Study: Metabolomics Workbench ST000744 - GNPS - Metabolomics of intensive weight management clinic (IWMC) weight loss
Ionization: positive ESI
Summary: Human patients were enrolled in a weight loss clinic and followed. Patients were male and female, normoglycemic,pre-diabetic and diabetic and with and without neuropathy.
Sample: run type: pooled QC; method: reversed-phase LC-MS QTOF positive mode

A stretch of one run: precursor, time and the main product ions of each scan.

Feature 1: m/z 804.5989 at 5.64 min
Vs [50-100%]:
184.073 / 220.178 / 219.174
S [20-50%]:
221.181 / 787.540
M [5-20%]:
745.473 / 621.479 / 222.185 / 801.990

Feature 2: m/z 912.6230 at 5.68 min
Vs [50-100%]:
854.568
S [20-50%]:
912.628
M [5-20%]:
184.074
W [0-5%]:
781.547

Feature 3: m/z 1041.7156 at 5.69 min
Vs [50-100%]:
1024.675
S [20-50%]:
1006.673
M [5-20%]:
520.509 / 1041.714 / 844.613
W [0-5%]:
538.523 / 862.623 / 264.271 / 502.496

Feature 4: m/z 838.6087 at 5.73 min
Vs [50-100%]:
780.555
S [20-50%]:
838.607
M [5-20%]:
184.072

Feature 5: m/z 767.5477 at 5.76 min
Vs [50-100%]:
767.543
M [5-20%]:
756.541 / 584.499 / 757.553 / 756.562 / 184.074 / 626.520
W [0-5%]:
725.563 / 726.570 / 736.537 / 668.486 / 186.076 / 757.590 / 185.082 / 708.488 / 704.564 / 626.561 / 573.487

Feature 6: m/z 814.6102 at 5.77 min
Vs [50-100%]:
756.554
S [20-50%]:
814.604
M [5-20%]:
184.072

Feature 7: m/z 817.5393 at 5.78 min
Vs [50-100%]:
817.550
S [20-50%]:
759.570
M [5-20%]:
219.174 / 184.074 / 758.555 / 179.106 / 758.579
W [0-5%]:
632.326 / 470.219 / 519.264 / 688.412 / 744.454 / 744.487 / 459.193 / 737.615 / 744.431 / 800.483 / 582.349

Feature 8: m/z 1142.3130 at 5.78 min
Vs [50-100%]:
725.555 / 1142.312
S [20-50%]:
802.555 / 726.569 / 666.477
M [5-20%]:
778.552 / 780.549 / 703.559 / 703.576 / 802.511 / 667.499 / 726.586 / 779.578
W [0-5%]:
803.525 / 779.525 / 703.587 / 726.511 / 779.557

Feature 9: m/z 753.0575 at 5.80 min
Vs [50-100%]:
725.558 / 703.580
S [20-50%]:
184.073 / 753.052
M [5-20%]:
542.489 / 619.466 / 743.474 / 666.498 / 704.579 / 726.572 / 666.470
W [0-5%]:
542.521 / 743.444 / 726.552 / 524.334 / 667.481

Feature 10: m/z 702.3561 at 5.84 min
Vs [50-100%]:
184.072
S [20-50%]:
185.080
M [5-20%]:
282.282
W [0-5%]:
341.015

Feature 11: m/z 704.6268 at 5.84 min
Vs [50-100%]:
184.072
S [20-50%]:
185.075
M [5-20%]:
686.570 / 702.334 / 124.999
W [0-5%]:
86.097

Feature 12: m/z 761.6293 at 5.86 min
Vs [50-100%]:
703.576
S [20-50%]:
184.073
M [5-20%]:
761.622

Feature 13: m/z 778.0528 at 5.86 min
Vs [50-100%]:
719.460 / 595.466 / 756.557
S [20-50%]:
184.072
M [5-20%]:
573.481 / 757.565 / 778.050 / 146.980 / 725.571 / 726.598
W [0-5%]:
758.595 / 573.508

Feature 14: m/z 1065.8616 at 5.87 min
Vs [50-100%]:
703.573 / 725.557
M [5-20%]:
184.075 / 1065.859 / 703.613 / 726.559 / 704.591 / 783.550 / 666.467 / 704.564 / 725.501
W [0-5%]:
806.567 / 666.510

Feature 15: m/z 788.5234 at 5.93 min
Vs [50-100%]:
647.504 / 730.594 / 603.531
S [20-50%]:
184.072
M [5-20%]:
728.525 / 599.503 / 729.594 / 605.520 / 729.510 / 361.276 / 502.336 / 778.542
W [0-5%]:
185.075 / 500.327

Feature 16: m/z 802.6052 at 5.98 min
Vs [50-100%]:
744.555
S [20-50%]:
743.461 / 619.467
M [5-20%]:
184.072 / 219.174 / 220.176
W [0-5%]:
597.484 / 146.980

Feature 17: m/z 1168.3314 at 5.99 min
Vs [50-100%]:
1168.334
S [20-50%]:
751.575
M [5-20%]:
752.580 / 804.555 / 828.550 / 692.497
W [0-5%]:
725.557 / 778.529 / 855.567 / 802.532 / 829.556 / 778.555 / 806.564 / 805.553 / 568.513 / 726.555 / 753.571 / 779.527

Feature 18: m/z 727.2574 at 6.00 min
Vs [50-100%]:
668.500
S [20-50%]:
544.503
M [5-20%]:
586.488
W [0-5%]:
667.500 / 146.983 / 184.073

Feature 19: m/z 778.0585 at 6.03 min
Vs [50-100%]:
184.071 / 732.553 / 595.479 / 727.582 / 719.479
S [20-50%]:
751.565 / 778.052
M [5-20%]:
719.439 / 733.550 / 732.585 / 668.482 / 595.447 / 146.985 / 185.071 / 769.489 / 754.527 / 594.506 / 573.483

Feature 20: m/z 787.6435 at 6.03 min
Vs [50-100%]:
729.594
S [20-50%]:
184.074
M [5-20%]:
727.565
W [0-5%]:
728.476 / 711.585 / 550.328 / 785.115

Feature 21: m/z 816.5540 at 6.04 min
Vs [50-100%]:
807.580 / 808.580 / 758.569 / 184.073
S [20-50%]:
804.547 / 757.476 / 809.582 / 806.567 / 633.485 / 733.565
M [5-20%]:
627.546 / 806.539 / 729.603 / 806.596 / 769.483 / 782.585 / 805.550 / 807.535

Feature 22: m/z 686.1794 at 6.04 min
Vs [50-100%]:
686.184 / 355.070
S [20-50%]:
371.103 / 281.052
M [5-20%]:
223.065 / 429.094 / 391.291 / 297.085 / 207.032 / 267.000
W [0-5%]:
373.082 / 279.157 / 447.096 / 149.022 / 669.179 / 669.153 / 341.015 / 205.088

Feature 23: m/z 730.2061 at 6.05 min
Vs [50-100%]:
184.073
M [5-20%]:
185.076
W [0-5%]:
124.999 / 712.578

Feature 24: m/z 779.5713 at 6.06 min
Vs [50-100%]:
184.074 / 733.572 / 732.556
S [20-50%]:
734.555 / 730.598 / 729.597
M [5-20%]:
734.594 / 752.606 / 185.076 / 751.577 / 596.482 / 754.548 / 751.550 / 735.552 / 770.478 / 752.511 / 728.591 / 646.500

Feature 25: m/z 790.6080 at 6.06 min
Vs [50-100%]:
732.555
M [5-20%]:
184.073
W [0-5%]:
649.522 / 369.352

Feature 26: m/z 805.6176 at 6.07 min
Vs [50-100%]:
805.621
S [20-50%]:
184.073
W [0-5%]:
746.481 / 782.565 / 622.488 / 803.996 / 125.000 / 745.467

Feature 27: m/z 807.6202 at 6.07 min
Vs [50-100%]:
184.073
S [20-50%]:
185.075 / 805.001
M [5-20%]:
125.000 / 184.963
W [0-5%]:
86.098 / 497.344 / 496.341 / 624.508 / 184.856 / 551.333

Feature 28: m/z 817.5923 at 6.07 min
Vs [50-100%]:
806.571 / 817.587
S [20-50%]:
807.576 / 184.073
M [5-20%]:
769.479 / 645.486 / 808.592
W [0-5%]:
809.579 / 810.591 / 550.330 / 646.499

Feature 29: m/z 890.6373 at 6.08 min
Vs [50-100%]:
807.576 / 832.591 / 630.553
M [5-20%]:
184.072 / 806.581 / 629.559
W [0-5%]:
873.613 / 830.558 / 806.542 / 185.079 / 830.514 / 732.562 / 630.606 / 872.617 / 613.511

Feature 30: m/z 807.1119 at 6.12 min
Vs [50-100%]:
184.072
S [20-50%]:
185.075
M [5-20%]:
125.000 / 804.998
W [0-5%]:
86.097 / 803.998 / 496.340
